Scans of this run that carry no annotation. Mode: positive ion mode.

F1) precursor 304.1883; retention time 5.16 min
peak_mz = [97.0248, 131.0209, 147.0642, 159.0688, 160.0670, 173.0756, 174.0489, 175.0627, 188.0673, 189.0712, 200.1045, 300.2084, 301.2312, 302.2313]
h = [44, 43, 43, 85, 213, 148, 91, 234, 88, 51, 41, 49, 999, 334]

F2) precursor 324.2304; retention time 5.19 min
peak_mz = [159.0680, 160.0715, 172.0726, 173.0798, 183.0670, 184.0761, 185.0839, 186.0874, 190.0268, 198.0896, 199.0984, 200.0986, 238.1188, 324.2292]
h = [332, 90, 655, 115, 120, 432, 156, 184, 92, 471, 145, 39, 42, 999]

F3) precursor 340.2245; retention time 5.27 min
peak_mz = [69.0716, 153.1287, 159.0699, 160.0711, 162.0578, 173.0797, 184.0728, 186.0835, 198.0948, 210.0873, 250.1426, 252.1225, 263.1180, 340.2270]
h = [103, 217, 278, 91, 97, 91, 278, 110, 94, 110, 91, 120, 120, 999]

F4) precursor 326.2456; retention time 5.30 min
peak_mz = [159.0682, 160.0722, 172.0763, 173.0800, 184.0765, 185.0825, 190.0320, 198.0917, 199.0981, 210.0896, 212.1076, 225.1063, 324.2357, 326.2489]
h = [145, 46, 427, 156, 274, 135, 50, 269, 134, 66, 61, 56, 658, 999]

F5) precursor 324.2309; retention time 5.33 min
peak_mz = [159.0681, 160.0753, 172.0754, 173.0794, 183.0675, 184.0738, 185.0823, 186.0883, 196.0778, 198.0895, 199.0952, 212.1057, 225.1142, 324.2326]
h = [161, 88, 435, 82, 95, 255, 143, 64, 35, 301, 120, 49, 33, 999]

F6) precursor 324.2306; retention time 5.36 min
peak_mz = [145.0520, 159.0668, 160.0730, 172.0740, 173.0828, 177.0434, 183.0621, 184.0736, 185.0825, 186.0916, 198.0903, 199.0940, 210.0899, 324.2296]
h = [25, 211, 101, 583, 77, 29, 48, 408, 187, 44, 405, 77, 41, 999]

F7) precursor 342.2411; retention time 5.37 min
peak_mz = [159.0644, 160.0697, 162.0548, 172.0756, 175.0637, 176.0625, 184.0755, 186.0859, 198.0898, 200.0977, 230.1179, 324.2384, 340.2256, 342.2436]
h = [341, 126, 84, 150, 104, 87, 178, 105, 152, 114, 101, 131, 516, 999]

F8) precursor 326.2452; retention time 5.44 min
peak_mz = [146.0271, 159.0667, 166.1480, 172.0732, 173.0373, 174.0559, 184.0735, 185.0876, 186.0862, 190.0338, 198.0892, 296.2028, 324.2316, 326.2463]
h = [90, 142, 96, 398, 113, 96, 343, 186, 119, 174, 102, 105, 482, 999]

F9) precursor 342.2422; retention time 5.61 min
peak_mz = [146.0604, 159.0637, 162.0535, 172.0745, 175.0624, 183.0728, 184.0769, 186.0516, 188.0654, 202.0798, 214.1293, 324.2364, 340.2595, 342.2433]
h = [92, 93, 103, 223, 123, 74, 100, 54, 98, 64, 69, 116, 159, 999]

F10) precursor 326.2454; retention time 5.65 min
peak_mz = [113.0299, 144.0465, 146.0193, 159.0648, 172.0694, 184.0765, 185.0859, 186.0885, 198.0894, 220.0550, 233.0733, 239.2442, 324.2245, 326.2465]
h = [61, 70, 81, 263, 103, 189, 267, 155, 207, 63, 65, 70, 108, 999]

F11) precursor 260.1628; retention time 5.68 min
peak_mz = [84.0431, 146.0586, 146.1268, 147.0652, 159.0604, 162.0487, 175.0622, 176.0626, 186.0558, 188.0711, 201.0930, 244.1689, 258.1515, 260.1606]
h = [33, 36, 31, 53, 40, 27, 423, 50, 55, 89, 26, 76, 53, 999]

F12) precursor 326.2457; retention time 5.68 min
peak_mz = [159.0643, 172.0707, 181.0424, 183.1908, 184.0741, 185.0786, 186.0912, 190.0312, 198.0810, 199.0960, 203.0862, 310.2980, 324.2363, 326.2450]
h = [174, 69, 34, 41, 437, 132, 70, 85, 73, 42, 42, 45, 53, 999]

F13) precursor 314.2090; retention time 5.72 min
peak_mz = [133.0498, 145.0426, 146.0616, 147.0668, 174.0568, 175.0589, 186.0518, 187.0523, 188.0744, 201.0708, 216.0920, 240.1322, 258.1410, 314.2113]
h = [98, 92, 156, 267, 132, 665, 227, 101, 175, 83, 92, 126, 83, 999]

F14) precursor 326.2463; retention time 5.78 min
peak_mz = [144.0463, 147.1148, 159.0637, 160.0670, 161.0928, 169.1269, 172.0759, 173.1226, 184.0745, 185.0797, 186.0793, 190.0368, 324.2219, 326.2452]
h = [26, 23, 109, 73, 33, 25, 113, 23, 245, 77, 72, 32, 24, 999]

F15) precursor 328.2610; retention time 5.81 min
peak_mz = [120.0406, 146.0282, 148.0290, 159.0653, 160.0787, 169.0860, 172.0738, 184.0752, 185.0814, 186.0827, 198.0928, 203.0808, 326.2464, 328.2628]
h = [36, 64, 34, 160, 30, 30, 126, 280, 89, 84, 59, 34, 533, 999]

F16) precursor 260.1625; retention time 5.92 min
peak_mz = [147.0628, 159.0689, 162.0535, 175.0591, 176.0582, 177.0800, 186.0531, 187.0571, 188.0667, 198.9131, 202.0756, 258.1592, 260.1629]
h = [95, 31, 52, 377, 60, 31, 75, 27, 73, 28, 42, 21, 999]

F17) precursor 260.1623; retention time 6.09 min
peak_mz = [144.0394, 146.0610, 147.0723, 162.0474, 171.0647, 175.0605, 176.0667, 185.0882, 186.0867, 188.0714, 200.0776, 203.0923, 258.1468, 260.1659]
h = [41, 51, 126, 42, 40, 551, 79, 45, 69, 80, 45, 41, 52, 999]

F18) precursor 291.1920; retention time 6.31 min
peak_mz = [147.0684, 159.0686, 163.0565, 173.0872, 175.0645, 176.0722, 184.0654, 186.0858, 189.0740, 190.0719, 254.0885, 269.1812, 288.1946, 289.1985]
h = [65, 130, 90, 90, 254, 136, 90, 62, 161, 62, 71, 65, 331, 999]

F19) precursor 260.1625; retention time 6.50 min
peak_mz = [130.0649, 146.0600, 147.0622, 159.0634, 172.0823, 174.0529, 175.0609, 176.0653, 186.0560, 188.0618, 189.0714, 204.1007, 258.1519, 260.1615]
h = [29, 78, 80, 97, 30, 29, 400, 154, 87, 36, 26, 26, 75, 999]

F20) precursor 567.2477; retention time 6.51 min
peak_mz = [83.0469, 95.0883, 115.0742, 121.1040, 133.1085, 178.1638, 247.2355, 248.2395, 261.1681, 265.2555, 294.0602, 295.0615, 327.2422, 567.2480]
h = [77, 69, 59, 73, 57, 69, 88, 133, 65, 133, 999, 269, 73, 177]

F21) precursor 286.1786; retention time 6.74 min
peak_mz = [130.0671, 132.0811, 146.0631, 147.0693, 175.0610, 186.0537, 187.0578, 188.0685, 189.0817, 190.0984, 199.0679, 201.0708, 214.0822, 286.1772]
h = [42, 47, 86, 134, 543, 597, 101, 312, 61, 42, 37, 64, 40, 999]

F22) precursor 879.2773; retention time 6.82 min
peak_mz = [116.0526, 117.0553, 172.1131, 173.1140, 268.0227, 286.0330, 288.0346, 471.1042, 472.1068, 473.1029, 474.1006, 475.1022]
h = [97, 21, 198, 47, 24, 92, 55, 999, 195, 461, 132, 34]

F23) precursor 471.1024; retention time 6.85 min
peak_mz = [116.0539, 118.0446, 158.9563, 172.1122, 173.1127, 194.1805, 196.9706, 311.2925, 312.2894, 328.3162, 368.3532, 370.3693, 469.4609, 471.0963]
h = [219, 63, 138, 999, 120, 87, 57, 144, 72, 72, 129, 72, 90, 84]

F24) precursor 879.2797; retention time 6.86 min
peak_mz = [172.1135, 172.1914, 226.9446, 286.0450, 286.1800, 304.1762, 314.2298, 367.2920, 471.1036, 472.1126, 473.1034, 474.0924, 475.1313, 799.2288]
h = [314, 80, 66, 80, 97, 63, 78, 78, 999, 457, 787, 148, 70, 75]

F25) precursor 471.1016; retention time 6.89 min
peak_mz = [102.0936, 116.0597, 118.0519, 172.1149, 214.8860, 286.0269, 288.0270, 311.2920, 368.3510, 369.3564, 431.2967, 440.1179, 468.4489, 469.3202]
h = [67, 81, 89, 999, 97, 116, 67, 108, 289, 146, 92, 86, 116, 73]

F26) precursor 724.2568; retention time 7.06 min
peak_mz = [359.0505, 381.0879, 399.0838, 415.1134, 667.2167, 668.2170, 669.2199, 683.2457, 684.2489, 685.2441, 685.4503, 686.2559, 686.4485, 687.4532]
h = [55, 25, 44, 66, 54, 32, 24, 474, 212, 208, 999, 41, 295, 30]

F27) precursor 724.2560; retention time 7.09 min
peak_mz = [281.0892, 359.0543, 415.1140, 495.2636, 627.1830, 667.2111, 683.2404, 684.2410, 685.2412, 685.4420, 686.2316, 686.4427]
h = [21, 23, 28, 29, 20, 36, 389, 117, 131, 999, 27, 263]

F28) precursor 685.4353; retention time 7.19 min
peak_mz = [496.2701, 685.4326]
h = [6, 999]

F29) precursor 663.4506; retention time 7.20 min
peak_mz = [307.1031, 327.0757, 363.1738, 383.1363, 439.2020, 440.2014, 441.1995, 495.2625, 496.2639, 551.3250, 552.3270, 553.3349, 607.3902, 608.3964]
h = [71, 103, 70, 259, 452, 170, 43, 999, 224, 608, 202, 62, 241, 96]

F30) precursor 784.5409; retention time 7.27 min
peak_mz = [118.1221, 122.0992, 123.1001, 124.0838, 200.1704, 271.2698, 272.2050, 551.3482, 607.3923, 663.4802, 780.5352]
h = [37, 999, 160, 125, 32, 38, 54, 24, 50, 32, 29]

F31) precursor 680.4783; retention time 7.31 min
peak_mz = [319.2242, 383.1342, 439.2047, 440.2109, 495.2645, 496.2708, 551.3309, 553.3260, 607.3949, 608.3940, 609.4282, 663.4674, 664.4766, 677.4211]
h = [132, 209, 245, 186, 999, 227, 386, 118, 990, 272, 150, 154, 195, 118]

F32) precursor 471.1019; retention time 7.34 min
peak_mz = [102.0873, 116.0569, 172.1132, 173.1135, 220.1034, 266.0963, 281.0340, 311.2899, 329.3349, 368.3490, 369.3549, 412.3939, 468.4425, 469.3992]
h = [112, 169, 999, 314, 99, 96, 139, 443, 103, 407, 142, 106, 149, 199]

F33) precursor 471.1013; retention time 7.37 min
peak_mz = [116.0518, 172.1138, 204.1576, 210.0650, 286.0420, 311.3009, 328.3240, 329.3130, 368.3504, 369.3689, 394.3711, 454.4364, 468.4373, 469.3988]
h = [161, 999, 99, 109, 102, 602, 99, 124, 618, 127, 112, 102, 258, 267]

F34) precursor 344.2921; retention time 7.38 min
peak_mz = [175.0654, 245.1586, 314.2551, 328.2642, 329.2784, 330.2854, 344.2914]
h = [57, 50, 102, 174, 107, 78, 999]

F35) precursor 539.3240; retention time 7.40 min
peak_mz = [129.9883, 224.1319, 309.1120, 311.2850, 377.3926, 441.2135, 497.2813, 498.2803, 499.3906, 500.3118, 536.4280, 536.6052, 537.4056, 539.3295]
h = [77, 53, 47, 53, 69, 334, 999, 169, 65, 51, 59, 57, 163, 183]

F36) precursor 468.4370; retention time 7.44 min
peak_mz = [102.0938, 116.0504, 172.1142, 218.0751, 286.0319, 311.2938, 312.3136, 328.3233, 330.3423, 368.3500, 369.3473, 370.3544, 465.3568, 468.4425]
h = [130, 168, 727, 89, 118, 494, 180, 168, 92, 999, 145, 142, 154, 204]

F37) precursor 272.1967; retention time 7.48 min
peak_mz = [146.0643, 147.0858, 159.0690, 160.0690, 172.0735, 175.0651, 184.0704, 185.0846, 186.0853, 188.0672, 207.0554, 258.1824, 270.1864, 270.3173]
h = [254, 137, 716, 94, 339, 297, 608, 151, 269, 184, 127, 94, 999, 151]

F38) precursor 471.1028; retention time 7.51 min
peak_mz = [102.0943, 116.0598, 121.1055, 128.1421, 172.1134, 286.0373, 311.2958, 312.2838, 328.3179, 354.3407, 368.3527, 369.3375, 468.4323, 469.4343]
h = [158, 175, 97, 114, 999, 172, 522, 105, 172, 92, 655, 150, 169, 92]

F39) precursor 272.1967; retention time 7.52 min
peak_mz = [118.0666, 140.9740, 159.0705, 172.0750, 173.0843, 175.0624, 185.0838, 186.0886, 188.0758, 198.0973, 200.0710, 201.0821, 270.1928, 272.2006]
h = [85, 98, 515, 586, 75, 345, 295, 112, 91, 85, 81, 78, 390, 999]

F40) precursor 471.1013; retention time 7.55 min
peak_mz = [83.0828, 111.1214, 116.0493, 129.9812, 172.1143, 173.1188, 202.1499, 311.2967, 312.3034, 328.3226, 351.0963, 368.3519, 369.3571, 469.4550]
h = [88, 134, 100, 104, 500, 140, 97, 305, 280, 152, 100, 999, 183, 204]

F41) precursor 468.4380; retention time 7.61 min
peak_mz = [85.0696, 102.0876, 116.0526, 172.1125, 174.1303, 231.0166, 311.2965, 312.3007, 328.3225, 359.8806, 368.3493, 369.3640, 429.3867, 468.4439]
h = [55, 233, 125, 303, 58, 60, 308, 175, 235, 103, 999, 158, 65, 320]

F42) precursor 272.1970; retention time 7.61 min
peak_mz = [105.0323, 145.0515, 147.0698, 159.0733, 172.0766, 175.0620, 184.0849, 185.0803, 186.0857, 188.0688, 195.1068, 200.0958, 228.1000, 270.1883]
h = [154, 99, 119, 278, 954, 358, 174, 507, 253, 159, 109, 104, 184, 999]

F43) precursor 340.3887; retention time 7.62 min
peak_mz = [175.0626, 322.1457, 340.3914]
h = [149, 80, 999]

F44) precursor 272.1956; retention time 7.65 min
peak_mz = [159.0677, 168.0852, 172.0758, 175.0648, 176.0783, 184.0732, 185.0791, 186.0583, 187.0819, 188.0662, 213.0961, 270.0186, 270.1855, 272.1970]
h = [174, 80, 112, 254, 80, 182, 86, 201, 96, 174, 78, 78, 415, 999]

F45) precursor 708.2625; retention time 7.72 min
peak_mz = [315.0576, 317.0404, 333.0601, 383.0870, 415.1046, 433.1151, 651.2164, 652.2151, 653.2061, 667.2408, 668.2444, 669.2383, 670.2457, 685.2469]
h = [78, 74, 80, 90, 51, 77, 115, 69, 108, 999, 273, 429, 204, 69]

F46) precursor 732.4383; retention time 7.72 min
peak_mz = [191.1452, 240.1440, 258.1488, 259.1553, 260.1536, 452.1859, 470.2070, 526.2695, 527.2736, 676.3814, 677.3860, 678.3738, 728.5211, 732.4403]
h = [138, 95, 344, 84, 78, 72, 202, 562, 185, 146, 107, 89, 76, 999]

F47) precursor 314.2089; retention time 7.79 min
peak_mz = [146.0608, 159.0683, 174.0707, 175.0562, 176.0598, 177.0931, 184.0824, 186.0629, 188.0683, 202.0748, 226.0803, 240.1316, 298.1465, 314.2080]
h = [210, 75, 96, 203, 171, 86, 78, 121, 100, 89, 153, 78, 78, 999]

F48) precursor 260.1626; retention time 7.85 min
peak_mz = [119.0661, 133.0486, 146.0558, 147.0632, 161.0348, 174.0502, 175.0600, 176.0671, 186.0496, 188.0687, 189.0728, 258.1414, 258.2999, 260.1601]
h = [31, 47, 219, 71, 31, 51, 552, 60, 176, 177, 62, 45, 26, 999]

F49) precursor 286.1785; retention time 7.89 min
peak_mz = [146.0556, 147.0642, 159.0617, 163.0386, 175.0590, 176.0683, 186.0528, 187.0555, 188.0660, 189.0659, 200.0642, 202.0732, 204.0988, 214.0830]
h = [237, 199, 100, 71, 848, 98, 999, 178, 421, 88, 193, 100, 71, 184]

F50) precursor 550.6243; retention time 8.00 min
peak_mz = [210.0914, 288.2166, 298.3560, 367.9038, 507.3981, 509.3748, 510.3786, 515.3336, 547.3958, 550.6237]
h = [57, 57, 110, 51, 63, 53, 42, 63, 36, 999]

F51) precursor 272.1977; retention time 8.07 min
peak_mz = [146.0618, 158.0574, 159.0651, 160.0671, 172.0742, 175.0628, 184.0735, 185.0848, 186.0858, 188.0669, 270.1840, 272.2005]
h = [56, 68, 225, 82, 178, 117, 246, 166, 56, 42, 171, 999]

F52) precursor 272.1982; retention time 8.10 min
peak_mz = [129.0655, 132.0735, 147.0634, 159.0624, 172.0703, 173.0785, 184.0723, 185.0822, 186.0813, 187.1015, 188.0645, 212.1091, 270.1854, 272.2010]
h = [76, 50, 66, 434, 137, 70, 123, 76, 58, 70, 68, 52, 464, 999]

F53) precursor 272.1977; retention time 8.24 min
peak_mz = [145.1730, 146.0652, 159.0693, 172.0711, 173.0710, 174.0528, 175.0627, 176.0600, 183.0635, 184.0758, 185.0786, 186.0665, 270.1840, 272.1974]
h = [78, 78, 325, 199, 168, 84, 129, 81, 73, 593, 87, 76, 291, 999]

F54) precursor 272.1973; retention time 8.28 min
peak_mz = [146.0499, 159.0662, 160.0750, 172.0683, 173.0789, 176.0686, 184.0741, 185.0830, 186.0565, 187.0958, 188.0687, 200.1498, 270.1884, 272.1977]
h = [107, 250, 87, 70, 160, 102, 151, 63, 92, 199, 75, 58, 277, 999]

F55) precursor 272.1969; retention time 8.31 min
peak_mz = [159.0644, 160.0671, 162.0489, 170.0650, 172.0756, 175.0575, 184.0695, 185.0720, 186.0580, 187.0941, 188.0650, 205.0126, 270.1823, 272.1988]
h = [120, 197, 88, 75, 75, 362, 75, 88, 75, 133, 88, 64, 280, 999]

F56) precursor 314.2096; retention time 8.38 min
peak_mz = [98.9874, 146.0549, 174.0617, 175.0642, 176.0689, 184.0744, 186.0602, 188.0679, 190.0811, 201.0801, 216.0924, 228.1080, 312.1911, 314.2100]
h = [120, 232, 109, 221, 109, 187, 79, 153, 176, 165, 112, 109, 150, 999]

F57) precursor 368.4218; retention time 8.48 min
peak_mz = [188.0311, 324.3566, 368.4228]
h = [83, 49, 999]

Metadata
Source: Pseudomonas aeruginosa
MS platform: microTOF LC
Sample: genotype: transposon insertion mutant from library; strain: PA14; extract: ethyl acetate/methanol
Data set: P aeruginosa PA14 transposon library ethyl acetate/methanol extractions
